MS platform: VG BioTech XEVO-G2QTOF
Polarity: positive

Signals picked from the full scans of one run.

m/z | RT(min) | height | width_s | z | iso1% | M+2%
136.078 | 1.73 | 3.7e2 | 1 | - | - | -
148.060 | 1.73 | 3.8e2 | 5 | - | - | -
332.134 | 1.75 | 9.4e2 | 3 | - | - | -
148.062 | 1.75 | 3.6e2 | 1 | - | - | -
202.952 | 1.75 | 6.3e2 | 4 | - | - | -
130.047 | 1.76 | 6.2e2 | 1 | - | - | -
289.973 | 1.76 | 4.0e2 | 1 | - | - | -
130.966 | 1.76 | 5.9e2 | 4 | - | - | -
113.035 | 1.76 | 5.8e2 | 2 | - | - | -
113.963 | 1.77 | 4.7e2 | 1 | - | - | -
183.086 | 1.77 | 3.8e2 | 1 | - | - | -
230.984 | 1.77 | 4.8e2 | 2 | - | - | -
121.064 | 1.78 | 7.9e2 | 1 | - | - | -
123.051 | 1.78 | 4.3e2 | 1 | - | - | -
245.983 | 1.78 | 4.3e2 | 3 | - | - | -
189.955 | 1.78 | 3.9e2 | 1 | - | - | -
213.978 | 1.78 | 4.4e2 | 3 | - | - | -
123.044 | 1.78 | 3.8e2 | 1 | - | - | -
183.083 | 1.79 | 5.2e2 | 2 | - | - | -
228.123 | 1.79 | 5.3e2 | 1 | - | - | -
133.108 | 1.80 | 4.7e2 | 1 | - | - | -
139.004 | 1.80 | 4.6e2 | 1 | - | - | -
130.049 | 1.80 | 5.2e2 | 4 | - | - | -
170.065 | 1.81 | 5.6e2 | 4 | - | - | -
176.094 | 1.81 | 5.6e2 | 1 | - | - | -
138.091 | 1.81 | 4.1e2 | 3 | - | - | -
176.092 | 1.82 | 6.6e2 | 3 | - | - | -
128.950 | 1.82 | 5.6e2 | 5 | - | - | -
613.150 | 1.82 | 3.6e2 | 1 | - | - | -
307.584 | 1.83 | 9.4e2 | 2 | - | - | -
355.074 | 1.83 | 4.0e2 | 4 | - | - | -
613.159 | 1.83 | 4.5e2 | 1 | - | - | -
298.572 | 1.85 | 3.8e2 | 1 | - | - | -
202.955 | 1.86 | 4.1e2 | 1 | - | - | -
130.052 | 1.88 | 5.6e2 | 3 | - | - | -
202.952 | 1.89 | 7.8e2 | 5 | - | - | -
247.965 | 1.90 | 3.9e2 | 2 | - | - | -
308.091 | 1.90 | 9.4e2 | 4 | - | - | -
307.586 | 1.91 | 5.1e2 | 2 | - | - | -
202.950 | 1.91 | 5.0e2 | 1 | - | - | -
158.001 | 1.91 | 3.9e2 | 1 | - | - | -
284.099 | 1.91 | 7.4e2 | 2 | - | - | -
355.084 | 1.92 | 3.8e2 | 1 | - | - | -
143.037 | 1.92 | 3.9e2 | 3 | - | - | -
129.019 | 1.92 | 3.9e2 | 4 | - | - | -
113.964 | 1.92 | 3.7e2 | 3 | - | - | -
166.088 | 1.92 | 3.9e2 | 2 | - | - | -
284.102 | 1.93 | 7.2e2 | 1 | - | - | -
137.046 | 1.93 | 3.7e2 | 1 | - | - | -
141.957 | 1.95 | 5.5e2 | 1 | - | - | -
307.087 | 1.96 | 9.7e2 | 1 | - | - | -
158.004 | 1.96 | 3.9e2 | 5 | - | - | -
355.103 | 1.96 | 8.6e2 | 2 | - | - | -
202.950 | 1.96 | 8.4e2 | 1 | - | - | -
138.056 | 1.97 | 4.5e2 | 2 | - | - | -
308.089 | 1.97 | 6.6e2 | 3 | - | - | -
128.952 | 1.97 | 5.0e2 | 4 | - | - | -
141.959 | 1.97 | 5.4e2 | 3 | - | - | -
186.959 | 1.97 | 3.7e2 | 1 | - | - | -
411.071 | 1.98 | 5.4e2 | 2 | - | - | -
166.087 | 2.00 | 6.0e2 | 1 | - | - | -
467.053 | 2.00 | 3.8e2 | 0 | - | - | -
193.071 | 2.00 | 5.2e2 | 2 | - | - | -
180.088 | 2.00 | 5.3e2 | 2 | - | - | -
113.964 | 2.00 | 3.8e2 | 2 | - | - | -
313.091 | 2.01 | 4.2e2 | 1 | - | - | -
411.066 | 2.02 | 4.9e2 | 1 | - | - | -
148.061 | 2.02 | 3.9e2 | 3 | - | - | -
164.043 | 2.03 | 5.5e2 | 4 | - | - | -
411.071 | 2.03 | 5.5e2 | 1 | - | - | -
128.954 | 2.03 | 4.5e2 | 1 | - | - | -
355.111 | 2.05 | 5.2e2 | 1 | - | - | -
168.101 | 2.05 | 7.9e2 | 2 | - | - | -
141.960 | 2.05 | 6.1e2 | 3 | - | - | -
120.080 | 2.05 | 4.2e2 | 1 | - | - | -
230.101 | 2.05 | 4.1e2 | 3 | - | - | -
209.092 | 2.05 | 3.7e2 | 3 | - | - | -
151.082 | 2.05 | 5.9e2 | 1 | - | - | -
158.004 | 2.05 | 4.6e2 | 1 | - | - | -
538.129 | 2.05 | 8.1e2 | 1 | - | - | -
307.081 | 2.05 | 6.3e2 | 1 | - | - | -
202.953 | 2.06 | 6.6e2 | 4 | - | - | -
320.022 | 2.06 | 5.7e2 | 3 | - | - | -
320.016 | 2.06 | 4.5e2 | 1 | - | - | -
182.985 | 2.07 | 3.7e2 | 1 | - | - | -
308.090 | 2.07 | 7.0e2 | 1 | - | - | -
166.087 | 2.07 | 6.9e2 | 4 | - | - | -
307.086 | 2.07 | 5.4e2 | 1 | - | - | -
538.147 | 2.08 | 8.1e2 | 3 | - | - | -
539.129 | 2.08 | 6.8e2 | 3 | 1 | 35 | -
166.081 | 2.08 | 5.7e2 | 3 | - | - | -
163.038 | 2.09 | 5.0e2 | 2 | - | - | -
169.978 | 2.09 | 4.0e2 | 3 | - | - | -
166.089 | 2.09 | 4.6e2 | 3 | - | - | -
182.986 | 2.11 | 4.0e2 | 3 | - | - | -
308.096 | 2.11 | 3.7e2 | 2 | - | - | -
342.135 | 2.12 | 4.9e2 | 1 | - | - | -
308.090 | 2.13 | 4.1e2 | 3 | - | - | -
158.002 | 2.13 | 4.6e2 | 2 | - | - | -
272.077 | 2.14 | 4.2e2 | 2 | - | - | -
